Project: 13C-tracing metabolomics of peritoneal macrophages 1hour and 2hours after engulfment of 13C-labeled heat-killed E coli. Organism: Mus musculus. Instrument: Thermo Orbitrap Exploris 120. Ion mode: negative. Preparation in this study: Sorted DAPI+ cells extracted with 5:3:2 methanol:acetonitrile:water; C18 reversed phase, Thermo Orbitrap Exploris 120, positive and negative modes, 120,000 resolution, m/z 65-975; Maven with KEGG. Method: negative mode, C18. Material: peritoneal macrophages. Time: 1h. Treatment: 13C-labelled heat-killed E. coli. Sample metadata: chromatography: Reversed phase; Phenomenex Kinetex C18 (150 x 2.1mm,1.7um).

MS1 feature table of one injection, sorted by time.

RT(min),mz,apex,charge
2.11,453.282,1.2e5,-
2.11,359.262,1.1e5,-
2.11,363.274,8.1e4,-
2.11,871.691,3.4e5,-
2.11,342.173,3.3e5,-
2.11,585.492,1.9e5,-
2.11,343.231,1.8e5,-
2.11,818.587,1.6e5,-
2.11,187.098,1.6e5,-
2.11,844.606,1.2e5,-
2.11,743.542,1.2e5,-
2.11,345.168,1.1e5,-
2.11,329.233,1.1e5,-
2.11,422.150,3.3e5,-
2.11,765.913,2.2e5,2
2.11,792.554,1.9e5,-
2.11,389.335,1.7e5,-
2.11,467.276,1.3e5,-
2.11,341.167,1.3e5,-
2.11,795.923,1.1e5,-
2.11,347.226,9.4e4,-
2.12,803.564,3.7e5,-
2.12,167.144,2.1e5,-
2.12,450.263,2.0e5,-
2.12,367.269,1.5e5,-
2.12,253.181,1.5e5,-
2.12,435.164,1.5e5,-
2.12,331.284,1.5e5,-
2.12,468.234,1.4e5,-
2.12,373.135,1.4e5,-
2.12,561.401,1.4e5,-
2.12,219.088,1.2e5,-
2.12,118.933,1.0e5,-
2.12,790.597,9.5e4,-
2.12,414.170,8.9e4,-
2.12,368.219,2.4e5,-
2.12,429.333,2.3e5,-
2.12,97.579,9.8e4,-
2.13,412.171,5.6e5,-
2.13,776.561,2.0e5,-
